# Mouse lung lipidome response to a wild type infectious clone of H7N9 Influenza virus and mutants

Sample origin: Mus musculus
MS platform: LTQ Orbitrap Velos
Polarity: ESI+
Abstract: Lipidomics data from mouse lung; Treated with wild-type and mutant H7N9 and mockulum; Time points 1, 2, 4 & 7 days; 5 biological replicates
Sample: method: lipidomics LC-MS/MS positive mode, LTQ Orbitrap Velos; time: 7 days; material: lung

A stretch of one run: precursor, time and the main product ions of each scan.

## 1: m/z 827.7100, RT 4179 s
Mz <- c(571.5675, 599.5994, 545.5679, 573.5544, 549.5931, 572.5424, 551.6315, 577.6158, 600.5701, 552.6248, 553.6452, 523.6000, 574.5737, 550.6220)
intensity <- c(100, 42, 25, 22, 12, 10, 5, 5, 4, 4, 3, 3, 3, 2)

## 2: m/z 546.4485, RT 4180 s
Mz <- c(447.3872, 529.3933, 528.3831, 483.3906, 511.4089, 486.4228, 504.8639, 487.8452, 403.4287, 465.4111, 488.4991, 156.1189, 493.4810, 489.4561)
intensity <- c(100, 59, 42, 8, 7, 6, 5, 4, 4, 4, 4, 4, 4, 3)

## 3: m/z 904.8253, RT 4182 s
Mz <- c(647.5713, 599.5726, 621.5536, 648.5645, 600.5757, 622.5463, 649.5549, 625.5693, 577.6729, 619.5885, 623.5311, 650.5731, 573.5253, 327.2997)
intensity <- c(100, 81, 65, 63, 42, 41, 11, 8, 7, 7, 7, 6, 5, 5)

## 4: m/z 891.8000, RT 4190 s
Mz <- c(592.5602, 874.8942, 591.5745, 620.6019, 618.6398, 576.5627, 856.8127, 575.6147, 604.6534, 874.0283, 619.6545, 603.6749, 617.6893, 578.7035)
intensity <- c(100, 70, 58, 49, 48, 42, 39, 34, 30, 25, 17, 16, 16, 14)

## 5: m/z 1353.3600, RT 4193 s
Mz <- c(355.1113, 429.1152, 430.1050, 431.0637, 356.0903, 340.9611, 357.0464, 1320.2637, 281.0208, 342.0226, 504.1710, 432.1022, 503.1847, 505.1935)
intensity <- c(100, 87, 50, 48, 42, 40, 32, 27, 26, 25, 25, 25, 21, 20)

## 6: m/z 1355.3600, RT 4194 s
Mz <- c(355.0915, 1025.2135, 431.1726, 1118.3562, 549.6084, 508.2581, 283.0901, 428.7927, 326.9990, 341.0009, 654.0289, 1325.3893, 823.8696, 285.0019)
intensity <- c(100, 58, 51, 46, 40, 36, 36, 34, 33, 32, 30, 30, 27, 22)

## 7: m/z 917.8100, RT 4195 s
Mz <- c(618.5657, 900.8657, 882.8398, 899.9402, 617.6223, 857.9539, 602.7166, 601.5765, 577.7555, 604.6693, 603.6039, 661.5663, 635.6093, 732.7498)
intensity <- c(100, 93, 53, 53, 50, 44, 43, 36, 31, 31, 23, 22, 16, 15)

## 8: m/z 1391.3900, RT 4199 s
Mz <- c(1373.6270, 1329.2345, 661.6924, 1102.2050, 565.4535, 1374.4797, 1079.7070)
intensity <- c(100, 37, 23, 23, 9, 8, 7)

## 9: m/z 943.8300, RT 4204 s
Mz <- c(925.8179, 926.7306, 884.8640, 661.5570, 604.5060, 908.1586, 651.7318, 824.6471, 897.4318, 602.5538, 687.7990, 577.6835, 667.3539, 601.6295)
intensity <- c(100, 61, 25, 21, 20, 19, 18, 17, 16, 15, 15, 15, 14, 14)

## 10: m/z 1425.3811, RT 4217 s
Mz <- c(430.2251, 429.1244, 355.1783, 341.0539, 1257.0875, 342.1323, 401.0575, 1407.3215, 1247.1394, 602.9330, 415.0958, 850.7014, 503.2257, 1169.1986)
intensity <- c(100, 97, 45, 18, 17, 17, 16, 15, 13, 12, 12, 9, 8, 7)

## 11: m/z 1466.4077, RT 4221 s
Mz <- c(1449.9896, 1148.3761, 442.5291)
intensity <- c(100, 90, 15)

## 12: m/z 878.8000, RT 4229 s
Mz <- c(579.5680, 578.5868, 605.6326, 604.6226, 577.6342, 861.8817, 603.6649, 606.6067, 860.8650, 580.4706, 576.6066, 607.6716, 843.9739, 581.3979)
intensity <- c(100, 99, 62, 56, 34, 29, 14, 3, 3, 3, 3, 2, 1, 1)

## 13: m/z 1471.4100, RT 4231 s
Mz <- c(1253.1626, 1313.3810, 1027.1307, 1084.8080, 1411.4988, 1343.2489, 1454.0170, 1441.8870, 895.9108)
intensity <- c(100, 93, 73, 68, 48, 47, 41, 15, 15)

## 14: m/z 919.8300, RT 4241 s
Mz <- c(620.6509, 604.6946, 901.8542, 619.8313, 902.8530, 884.8656, 603.6022, 618.7699, 592.6188, 663.7158, 617.6149, 552.7050, 874.7267, 493.4498)
intensity <- c(100, 61, 40, 38, 26, 23, 21, 20, 20, 20, 13, 10, 8, 8)

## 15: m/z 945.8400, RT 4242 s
Mz <- c(928.0178, 617.6962, 618.7102, 689.6506, 604.6165, 578.6044, 663.6898, 688.7457, 928.9210, 577.6823, 903.8353, 857.9359, 603.7484, 351.3884)
intensity <- c(100, 91, 83, 70, 60, 44, 39, 34, 33, 27, 21, 18, 17, 16)

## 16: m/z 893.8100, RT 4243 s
Mz <- c(620.5695, 594.6615, 578.6335, 875.9124, 619.6340, 876.8176, 593.7024, 592.5861, 555.6453, 577.6641, 859.0142, 611.6121, 591.6121, 527.5327)
intensity <- c(100, 55, 46, 43, 36, 35, 29, 26, 19, 17, 14, 13, 12, 10)

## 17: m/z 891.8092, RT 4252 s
Mz <- c(592.5903, 604.5948, 591.6211, 603.6041, 874.8594, 618.6854, 578.5996, 593.3578, 577.5982, 617.6006, 576.5481, 620.6886, 590.8057, 873.9384)
intensity <- c(100, 53, 47, 23, 21, 9, 8, 5, 5, 4, 4, 4, 3, 3)

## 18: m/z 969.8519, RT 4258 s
Mz <- c(951.9969, 952.9386, 934.0785, 909.9858, 670.6771, 926.1940, 895.4219, 853.9905, 912.1288, 881.8724, 591.2055, 671.7244, 896.1124, 685.7485)
intensity <- c(100, 31, 19, 14, 8, 5, 5, 4, 4, 4, 4, 3, 3, 3)

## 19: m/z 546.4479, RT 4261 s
Mz <- c(447.3279, 529.3708, 528.5021, 527.6780, 483.2610, 488.4061, 510.5352, 486.2846, 511.3543, 448.4179, 501.4893, 461.4455, 349.3366, 289.2915)
intensity <- c(100, 41, 25, 22, 6, 5, 5, 4, 4, 4, 4, 3, 3, 3)

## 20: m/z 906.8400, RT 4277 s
Mz <- c(606.6185, 607.6051, 605.6453, 604.6434, 889.8882, 578.6075, 633.6309, 579.6100, 632.6403, 603.6228, 577.6082, 888.8898, 631.6199, 608.5948)
intensity <- c(100, 92, 82, 52, 28, 19, 19, 17, 16, 15, 6, 6, 4, 3)

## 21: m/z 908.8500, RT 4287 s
Mz <- c(608.6273, 607.6096, 606.6147, 609.6348, 627.5911, 605.5897, 625.5833, 891.8834, 604.6226, 603.5844, 580.6306, 579.7229, 634.7171, 635.7441)
intensity <- c(100, 94, 79, 54, 53, 48, 35, 32, 12, 7, 5, 5, 5, 5)

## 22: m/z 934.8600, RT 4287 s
Mz <- c(634.7084, 633.6244, 917.8699, 635.6521, 606.7013, 605.7286, 607.6091, 632.6743, 650.7239, 604.6428, 916.8607, 649.6316, 899.9734, 311.3619)
intensity <- c(100, 87, 67, 59, 47, 45, 38, 32, 29, 28, 26, 17, 14, 14)

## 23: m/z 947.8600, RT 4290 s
Mz <- c(930.0112, 620.6998, 930.9462, 663.5442, 887.7433, 604.6230, 606.7213, 350.2957, 646.7874, 819.7400, 648.7473, 618.7526, 638.7853, 603.5942)
intensity <- c(100, 48, 39, 29, 25, 21, 19, 19, 18, 17, 17, 16, 16, 16)

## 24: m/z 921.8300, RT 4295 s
Mz <- c(903.8978, 622.6133, 620.6378, 606.6779, 904.9985, 639.8799, 619.6190, 621.7004, 605.7035, 609.6791, 653.5856, 581.5800, 655.5359, 589.7343)
intensity <- c(100, 83, 76, 76, 61, 56, 52, 50, 37, 34, 29, 27, 27, 26)

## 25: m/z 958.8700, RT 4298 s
Mz <- c(941.9496, 659.6613, 658.6793, 657.6692, 685.6798, 923.9476, 661.7158, 630.6208, 603.6776, 631.6045, 660.6593, 684.7841, 602.6104, 656.6206)
intensity <- c(100, 25, 21, 14, 12, 11, 11, 9, 8, 8, 8, 7, 7, 5)

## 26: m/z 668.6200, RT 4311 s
Mz <- c(370.3562, 371.3238, 369.3252, 651.6518, 650.5291, 311.3046, 623.3870, 605.4966, 633.6036, 312.2453, 610.9301, 571.5413, 395.3744, 607.5291)
intensity <- c(100, 66, 41, 21, 17, 8, 7, 4, 4, 4, 4, 3, 3, 3)

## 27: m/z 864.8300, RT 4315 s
Mz <- c(563.5492, 565.5660, 591.6121, 847.7988, 537.5392, 577.4984, 564.6172, 846.7526, 590.6431, 551.5943, 579.5776, 605.5518, 805.7140, 589.6688)
intensity <- c(100, 68, 58, 52, 51, 44, 31, 22, 20, 17, 13, 12, 9, 9)

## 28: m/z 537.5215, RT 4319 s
Mz <- c(520.0131, 281.2521, 504.2495, 225.2467, 297.3434, 263.2479, 155.1321, 282.0513, 127.1181, 169.1555, 521.2773, 141.1571, 239.2336, 477.4310)
intensity <- c(100, 50, 27, 15, 14, 11, 10, 9, 8, 8, 6, 6, 6, 5)

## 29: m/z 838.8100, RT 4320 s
Mz <- c(779.7073, 565.6005, 821.8931, 537.5981, 564.6129, 653.7242, 538.6057, 551.6052, 821.1156, 791.6388, 780.7966, 539.6790, 778.7992, 579.6189)
intensity <- c(100, 94, 51, 43, 37, 37, 32, 29, 22, 21, 20, 19, 17, 13)

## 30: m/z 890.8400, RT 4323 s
Mz <- c(563.6130, 606.6405, 591.6614, 608.6324, 589.6280, 605.5846, 873.8912, 617.6332, 577.5840, 603.6422, 607.5959, 872.9854, 590.6729, 634.6995)
intensity <- c(100, 76, 75, 66, 60, 54, 49, 40, 26, 24, 18, 17, 17, 12)
